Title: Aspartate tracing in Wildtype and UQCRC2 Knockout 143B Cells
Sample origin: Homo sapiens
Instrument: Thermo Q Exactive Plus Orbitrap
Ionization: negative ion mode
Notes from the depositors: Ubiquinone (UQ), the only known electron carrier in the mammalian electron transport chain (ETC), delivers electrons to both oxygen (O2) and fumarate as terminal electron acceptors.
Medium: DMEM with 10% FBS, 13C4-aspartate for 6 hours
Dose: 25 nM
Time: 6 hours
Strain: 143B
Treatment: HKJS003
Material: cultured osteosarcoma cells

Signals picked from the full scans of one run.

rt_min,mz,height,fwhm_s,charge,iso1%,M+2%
1.86,166.039,3.5e4,9,-,-,-
1.86,187.106,2.7e4,17,-,-,-
1.88,165.040,2.3e5,23,-,-,-
1.88,157.129,8.8e4,22,-,-,-
1.88,74.005,6.8e4,6,-,-,-
1.88,329.190,5.1e4,13,-,-,-
1.88,149.008,4.3e4,22,-,-,-
1.88,273.134,4.1e4,13,-,-,-
1.88,767.538,3.8e4,16,-,-,-
1.88,126.055,3.5e4,26,-,-,-
1.88,254.147,2.9e4,10,-,-,-
1.88,149.096,2.9e4,7,-,-,-
1.88,157.186,2.5e4,6,-,-,-
1.88,141.018,2.5e4,6,-,-,-
1.88,201.149,2.5e4,6,-,-,-
1.88,287.222,3.4e4,13,1,19,-
1.90,220.101,7.6e4,10,-,-,-
1.90,177.091,3.8e4,31,-,-,-
1.90,136.890,3.5e4,16,-,-,-
1.90,179.070,3.0e4,42,-,-,-
1.90,152.034,2.8e4,6,-,-,-
1.90,121.051,2.8e4,13,-,-,-
1.90,178.086,2.7e4,9,-,-,-
1.93,117.033,5.3e4,9,-,-,-
1.93,158.060,3.9e4,10,-,-,-
1.93,134.046,3.7e4,22,-,-,-
1.93,171.059,3.4e4,9,-,-,-
1.93,112.998,2.9e4,9,-,-,-
1.93,396.086,3.2e4,10,-,-,-
1.95,873.670,8.3e4,44,-,-,-
1.95,72.008,3.8e4,121,-,-,-
1.95,119.033,3.3e4,17,-,-,-
1.95,358.186,2.9e4,10,-,-,-
1.95,84.950,2.8e4,13,-,-,-
1.95,99.018,2.7e4,28,-,-,-
1.95,115.002,2.7e4,20,-,-,-
1.95,139.039,2.5e4,7,-,-,-
1.95,197.081,2.5e4,13,-,-,-
1.98,91.029,6.5e4,9,-,-,-
1.98,92.024,5.4e4,10,-,-,-
1.98,118.040,4.8e4,7,-,-,-
1.98,95.024,4.5e4,15,-,-,-
1.98,125.899,4.4e4,9,-,-,-
1.98,223.133,3.5e4,30,-,-,-
1.98,121.064,3.2e4,15,-,-,-
1.98,105.044,3.1e4,9,-,-,-
1.98,82.040,3.0e4,17,-,-,-
1.98,201.076,2.5e4,6,-,-,-
1.98,164.107,2.5e4,16,-,-,-
1.98,113.096,2.4e4,7,-,-,-
2.00,163.075,5.3e4,15,-,-,-
2.00,392.288,3.9e4,16,-,-,-
2.00,157.132,3.1e4,7,-,-,-
2.00,191.107,2.3e4,6,-,-,-
2.00,307.112,3.1e4,9,1,24,-
2.00,343.131,3.0e4,12,1,23,-
2.02,116.933,3.4e4,20,-,-,-
2.05,391.285,1.4e5,16,-,-,-
2.05,874.618,2.6e4,7,-,-,-
2.05,834.623,2.5e4,23,-,-,-
2.07,187.006,4.6e4,7,-,-,-
2.07,180.991,3.3e4,25,-,-,-
2.07,156.110,3.1e4,55,-,-,-
2.07,93.036,3.0e4,12,-,-,-
2.07,165.091,2.7e4,25,-,-,-
2.08,301.121,2.5e4,16,-,-,-
2.10,125.899,4.5e4,10,-,-,-
2.10,225.007,2.9e4,9,-,-,-
2.10,140.034,2.7e4,9,-,-,-
2.10,170.027,2.4e4,6,-,-,-
2.10,283.277,2.4e4,6,-,-,-
2.12,121.039,2.3e5,19,-,-,-
2.12,229.107,4.1e4,6,-,-,-
2.12,142.094,2.9e4,7,-,-,-
2.15,431.228,2.6e4,9,1,28,-
2.15,156.138,2.5e4,50,-,-,-
2.15,229.940,4.0e4,10,-,-,-
2.15,390.170,3.1e4,9,-,-,-
2.17,188.038,7.1e4,6,-,-,-
2.17,228.160,5.2e4,6,-,-,-
2.17,108.020,5.0e4,20,-,-,-
2.17,291.144,2.9e4,7,-,-,-
2.17,255.113,5.5e4,7,1,24,-
2.19,165.054,3.5e4,52,-,-,-
2.19,139.111,3.1e4,29,-,-,-
2.19,143.914,2.6e4,13,-,-,-
2.19,279.127,2.5e4,7,-,-,-
2.22,300.181,7.7e4,7,1,23,-
2.22,874.673,4.7e4,31,1,51,-
2.22,215.092,4.6e4,9,-,-,-
2.22,214.144,4.0e4,6,-,-,-
2.22,102.063,3.4e4,20,-,-,-
2.22,120.044,3.3e4,32,-,-,-
2.22,182.045,3.2e4,6,-,-,-
2.22,201.148,2.7e4,38,-,-,-
2.22,97.064,2.7e4,22,-,-,-
2.22,271.191,2.5e4,10,-,-,-
2.22,187.106,2.4e4,26,-,-,-
2.22,223.108,2.4e4,6,-,-,-
2.24,157.128,7.9e4,12,-,-,-
2.24,198.112,4.0e4,31,-,-,-
2.24,152.034,3.6e4,19,-,-,-
2.24,195.138,3.2e4,114,-,-,-
2.24,138.055,3.2e4,15,-,-,-
2.24,214.188,3.1e4,99,-,-,-
2.24,211.097,2.8e4,29,-,-,-
2.24,206.081,2.8e4,6,-,-,-
2.24,111.080,2.5e4,34,-,-,-
2.24,113.034,2.5e4,10,-,-,-
2.24,195.102,2.3e4,7,-,-,-
2.25,261.134,3.7e4,6,-,-,-
2.25,260.113,3.0e4,5,-,-,-
2.27,152.070,4.0e4,38,-,-,-
2.27,96.976,2.9e4,60,-,-,-
2.27,142.094,2.9e4,7,-,-,-
2.27,400.197,2.5e4,7,-,-,-
2.29,114.935,4.0e4,6,-,-,-
2.29,99.924,3.7e4,29,-,-,-
2.29,126.091,2.9e4,35,-,-,-
2.29,212.005,2.8e4,12,-,-,-
2.30,275.103,3.5e4,16,-,-,-
2.32,143.914,2.8e4,9,-,-,-
2.32,169.133,2.7e4,7,-,-,-
2.34,157.128,7.6e4,26,-,-,-
2.34,118.040,3.3e4,16,-,-,-
2.34,186.157,3.3e4,77,-,-,-
2.34,79.956,3.1e4,22,-,-,-
2.34,162.892,2.9e4,26,-,-,-
2.34,125.898,2.6e4,6,-,-,-
2.34,105.934,2.4e4,22,-,-,-
2.37,137.023,5.5e4,31,-,-,-
2.37,238.869,4.0e4,11,-,-,-
2.37,162.957,3.9e4,111,-,-,-
2.37,198.005,3.6e4,15,-,-,-
2.37,298.941,2.5e4,12,-,-,-
2.37,107.043,2.3e4,9,-,-,-
2.39,150.001,7.9e4,20,-,-,-
2.39,169.833,3.4e4,22,-,-,-
2.39,184.097,3.3e4,28,-,-,-
2.39,197.968,2.9e4,15,-,-,-
2.39,115.002,2.7e4,13,-,-,-
2.39,140.034,2.6e4,12,-,-,-
2.39,170.100,2.3e4,12,-,-,-
2.41,108.020,3.9e4,7,-,-,-
2.41,197.013,3.2e4,15,-,-,-
2.41,183.065,3.0e4,26,-,-,-
2.41,164.107,3.0e4,20,-,-,-
2.41,154.946,2.8e4,15,-,-,-
2.44,135.009,1.4e5,18,-,-,-
2.44,125.898,3.6e4,6,-,-,-
2.44,237.133,2.4e4,34,-,-,-
2.44,141.018,2.4e4,7,-,-,-
2.46,192.065,2.0e5,31,-,-,-
2.46,136.001,9.4e4,18,-,-,-
2.46,143.034,4.5e4,112,-,-,-
2.46,119.034,3.4e4,44,-,-,-
2.46,201.076,3.2e4,34,-,-,-
2.46,116.933,2.9e4,18,-,-,-
2.46,102.063,2.6e4,26,-,-,-
2.46,154.094,2.4e4,9,-,-,-
2.49,116.927,2.1e5,23,-,-,-
2.49,80.964,1.8e5,141,-,-,-
2.49,180.032,1.5e5,18,-,-,-
2.49,157.115,7.3e4,7,-,-,-
2.49,142.094,3.0e4,18,-,-,-
2.49,186.084,3.0e4,23,-,-,-
2.49,112.998,2.9e4,10,-,-,-
2.49,175.061,2.8e4,10,-,-,-
2.49,128.070,2.7e4,13,-,-,-
2.51,81.044,4.7e4,4,-,-,-
2.51,95.024,4.3e4,39,-,-,-
2.51,82.040,3.9e4,6,-,-,-
2.51,139.039,2.5e4,29,-,-,-
2.54,172.097,3.6e4,32,-,-,-
2.54,167.835,3.5e4,23,-,-,-
2.54,152.034,2.8e4,36,-,-,-
2.54,794.554,2.7e4,18,-,-,-
2.56,241.119,6.7e4,34,-,-,-
2.56,125.899,4.4e4,10,-,-,-
2.56,108.044,3.8e4,165,-,-,-
2.58,108.020,4.5e4,6,-,-,-
2.58,193.086,2.7e4,18,-,-,-
2.58,143.914,2.3e4,19,-,-,-
2.61,132.055,2.2e5,6,-,-,-
2.61,91.029,1.2e5,6,-,-,-
2.61,121.051,8.4e4,6,-,-,-
2.61,92.024,7.6e4,10,-,-,-
2.61,220.064,7.2e4,27,-,-,-
2.61,148.050,7.0e4,10,-,-,-
2.61,150.066,6.3e4,6,-,-,-
2.61,184.061,2.8e4,7,-,-,-
2.61,93.030,2.8e4,6,-,-,-
2.63,120.044,3.0e4,15,-,-,-
2.63,371.058,2.7e4,19,1,19,-
2.63,191.107,2.6e4,12,-,-,-
2.63,93.036,2.5e4,9,-,-,-
2.63,154.946,2.4e4,7,-,-,-
2.66,139.006,6.5e4,58,-,-,-
2.66,184.097,4.0e4,25,-,-,-
2.66,165.978,3.5e4,12,-,-,-
2.66,181.991,3.3e4,19,-,-,-
2.66,215.164,2.5e4,9,-,-,-
2.66,163.075,2.5e4,15,-,-,-
2.66,208.097,2.4e4,25,-,-,-
2.68,157.115,6.9e4,12,-,-,-
2.68,130.991,2.7e4,10,-,-,-
2.68,178.086,2.3e4,15,-,-,-
2.71,134.046,1.6e5,22,-,-,-
2.71,157.129,7.6e4,19,-,-,-
2.71,114.935,4.7e4,9,-,-,-
2.71,204.123,3.1e4,13,-,-,-
2.71,157.101,2.3e4,6,-,-,-
2.73,108.020,4.8e4,7,-,-,-
2.73,130.058,2.8e4,28,-,-,-
2.73,198.113,2.6e4,25,-,-,-
2.75,149.059,3.9e4,90,-,-,-
2.75,91.039,2.5e4,36,-,-,-
2.75,99.924,2.4e4,12,-,-,-
2.78,113.096,2.8e4,28,-,-,-
2.78,93.000,2.3e4,17,-,-,-
2.80,157.116,7.3e4,25,-,-,-
2.80,154.946,2.7e4,26,-,-,-
2.83,132.047,2.4e5,12,-,-,-
2.83,130.040,1.1e5,4,-,-,-
2.83,120.055,1.0e5,13,-,-,-
2.83,118.040,7.5e4,19,-,-,-
2.83,134.035,5.3e4,13,-,-,-
2.83,186.077,3.4e4,10,-,-,-
2.83,198.077,3.4e4,12,-,-,-
2.83,122.035,3.2e4,6,-,-,-
2.83,136.862,3.0e4,13,-,-,-
2.83,201.076,2.9e4,13,-,-,-
2.83,186.084,2.7e4,26,-,-,-
2.83,157.058,2.5e4,48,-,-,-
2.85,142.050,1.0e5,38,-,-,-
2.85,134.864,7.2e4,32,-,-,-
2.85,108.020,4.3e4,6,-,-,-
2.85,165.091,2.6e4,20,-,-,-
2.85,191.107,2.6e4,16,-,-,-
2.88,157.128,7.2e4,10,-,-,-
2.88,157.116,6.6e4,7,-,-,-
2.88,126.091,4.1e4,12,-,-,-
2.88,136.039,4.0e4,79,-,-,-
2.88,187.106,3.5e4,32,-,-,-
2.88,178.050,3.4e4,28,-,-,-
2.88,156.138,3.3e4,49,-,-,-
2.88,102.063,2.7e4,12,-,-,-
2.90,134.046,1.2e5,9,-,-,-
2.90,84.008,5.3e4,391,-,-,-
2.90,111.007,3.8e4,93,-,-,-
2.90,127.013,3.6e4,38,-,-,-
2.90,84.989,3.2e4,87,-,-,-
2.90,163.075,2.9e4,7,-,-,-
2.92,98.023,2.0e5,25,-,-,-
2.92,180.015,1.7e5,19,-,-,-
2.92,132.866,1.2e5,31,-,-,-
2.92,157.130,7.3e4,6,-,-,-
2.92,192.049,4.3e4,26,-,-,-
2.92,108.020,4.1e4,12,-,-,-
2.92,124.050,4.0e4,15,-,-,-
2.92,105.033,3.5e4,23,-,-,-
2.92,198.953,3.2e4,42,-,-,-
2.92,164.107,3.2e4,15,-,-,-
2.92,115.002,2.9e4,67,-,-,-
2.92,97.064,2.6e4,42,-,-,-
2.92,183.065,2.6e4,10,-,-,-
2.92,195.101,2.5e4,22,-,-,-
2.92,79.956,2.3e4,10,-,-,-
2.95,80.964,2.1e5,16,-,-,-
2.95,74.023,1.7e5,135,-,-,-
2.95,188.092,8.9e4,31,-,-,-
2.95,148.042,5.2e4,13,-,-,-
2.95,98.948,5.0e4,42,-,-,-
2.95,133.086,4.2e4,20,-,-,-
2.95,99.018,3.7e4,23,-,-,-
2.95,84.950,3.1e4,71,-,-,-
2.95,99.080,2.8e4,112,-,-,-
2.97,120.055,8.2e4,9,-,-,-
2.97,130.040,5.3e4,7,-,-,-
2.97,136.050,4.8e4,7,-,-,-
2.97,142.094,3.1e4,17,-,-,-
2.97,166.060,2.4e4,9,-,-,-
3.00,109.039,2.2e5,9,-,-,-
3.00,83.024,2.2e5,10,-,-,-
3.00,132.055,2.1e5,9,-,-,-
3.00,145.050,1.4e5,17,-,-,-
3.00,191.056,8.4e4,29,-,-,-
3.00,133.051,8.0e4,10,-,-,-
3.00,118.040,7.9e4,9,-,-,-
3.00,148.050,7.1e4,9,-,-,-
3.00,105.044,6.8e4,7,-,-,-
3.00,107.043,6.2e4,6,-,-,-
3.00,170.081,5.0e4,230,-,-,-
3.00,125.034,4.3e4,31,-,-,-
3.00,198.077,3.2e4,6,-,-,-
3.00,120.044,3.1e4,10,-,-,-
3.00,93.030,2.7e4,13,-,-,-
3.00,156.110,2.7e4,20,-,-,-
3.00,144.044,2.5e4,6,-,-,-
3.00,165.077,2.4e4,7,-,-,-
3.00,128.070,2.4e4,19,-,-,-
3.04,83.049,4.6e4,67,-,-,-
3.04,180.991,3.4e4,115,-,-,-
3.04,136.862,3.1e4,9,-,-,-
3.04,179.070,3.0e4,31,-,-,-
3.04,125.898,2.7e4,9,-,-,-
3.07,122.060,2.5e4,6,-,-,-
3.09,108.020,4.0e4,7,-,-,-
3.09,237.133,2.6e4,40,-,-,-
3.12,234.872,2.7e4,22,-,-,-
3.12,164.107,2.4e4,16,-,-,-
3.12,163.075,2.3e4,10,-,-,-
3.17,80.964,1.7e5,12,-,-,-
3.17,107.035,1.6e5,10,-,-,-
3.17,105.044,3.8e4,12,-,-,-
3.17,165.077,2.8e4,13,-,-,-
3.17,157.187,2.6e4,61,-,-,-
3.19,157.129,8.2e4,10,-,-,-
3.19,91.029,6.7e4,13,-,-,-
3.19,134.035,5.2e4,6,-,-,-
3.19,125.899,4.4e4,10,-,-,-
3.19,150.066,4.1e4,15,-,-,-
3.19,201.076,2.7e4,12,-,-,-
3.19,126.091,2.7e4,19,-,-,-
3.21,124.050,4.4e4,7,-,-,-
3.21,107.043,3.2e4,13,-,-,-
3.21,169.833,2.8e4,17,-,-,-
3.21,166.060,2.6e4,7,-,-,-
3.24,673.617,2.4e4,82,-,-,-
3.26,176.020,3.5e4,16,-,-,-
3.26,198.112,3.1e4,10,-,-,-
3.26,235.133,2.6e4,87,-,-,-
3.26,113.096,2.6e4,10,-,-,-
3.26,142.094,2.5e4,16,-,-,-
3.26,152.034,2.5e4,12,-,-,-
3.29,152.070,4.0e4,73,-,-,-
3.29,108.020,3.3e4,6,-,-,-
3.29,99.924,2.7e4,38,-,-,-
3.29,178.902,2.6e4,19,-,-,-
3.31,354.052,8.7e4,19,-,-,-
3.31,194.905,8.3e4,103,-,-,-
3.31,355.044,2.5e4,15,-,-,-
3.34,227.103,3.1e4,23,-,-,-
3.34,167.835,2.9e4,25,-,-,-
3.34,143.914,2.8e4,25,-,-,-
3.34,133.086,2.5e4,19,-,-,-
3.34,191.107,2.5e4,16,-,-,-
3.34,236.096,2.3e4,89,-,-,-
3.36,115.039,2.2e5,52,-,-,-
3.36,153.091,1.9e5,60,-,-,-
3.36,136.039,4.2e4,71,-,-,-
3.36,179.055,3.6e4,44,-,-,-
3.36,157.133,3.1e4,10,-,-,-
3.36,159.029,2.4e4,15,-,-,-
3.38,207.138,2.6e4,16,-,-,-
3.38,162.066,2.4e4,10,-,-,-
3.41,176.037,1.1e5,32,-,-,-
3.41,672.614,5.4e4,95,-,-,-
3.41,145.050,4.6e4,7,-,-,-
3.41,114.935,4.5e4,9,-,-,-
3.41,454.110,4.3e4,40,-,-,-
3.41,125.899,4.3e4,9,-,-,-
3.43,105.018,4.5e4,90,-,-,-
3.43,141.018,2.8e4,16,-,-,-
3.43,130.058,2.4e4,28,-,-,-
3.43,152.034,2.4e4,9,-,-,-
3.43,230.985,2.4e4,12,-,-,-
3.46,157.130,6.7e4,7,-,-,-
3.46,252.087,5.3e4,26,-,-,-
3.46,258.920,4.2e4,50,-,-,-
3.46,165.054,3.4e4,129,-,-,-
3.46,177.091,3.0e4,67,-,-,-
3.48,157.115,8.2e4,17,-,-,-
3.48,114.934,3.7e4,6,-,-,-
3.48,84.950,2.6e4,34,-,-,-
3.48,156.110,2.5e4,26,-,-,-
3.48,188.100,2.5e4,6,-,-,-
3.51,121.051,6.2e4,17,-,-,-
3.51,136.050,5.0e4,15,-,-,-
3.51,108.020,4.6e4,12,-,-,-
3.51,147.066,3.9e4,15,-,-,-
3.51,164.107,2.9e4,68,-,-,-
3.51,97.064,2.6e4,17,-,-,-
3.51,112.998,2.6e4,44,-,-,-
3.51,169.133,2.4e4,9,-,-,-
3.53,198.953,3.7e4,58,-,-,-
3.53,116.933,2.5e4,19,-,-,-
3.55,125.899,3.3e4,7,-,-,-
3.55,186.084,2.8e4,32,-,-,-
3.55,119.034,2.7e4,44,-,-,-
3.55,178.086,2.5e4,6,-,-,-
3.55,169.833,2.4e4,7,-,-,-
3.58,83.024,2.5e5,13,-,-,-
3.58,121.039,2.3e5,9,-,-,-
3.58,139.075,2.0e5,13,-,-,-
3.58,132.055,1.9e5,29,-,-,-
3.58,145.051,1.4e5,7,-,-,-
3.58,120.055,1.1e5,17,-,-,-
3.58,91.029,1.0e5,16,-,-,-
3.58,130.040,8.5e4,17,-,-,-
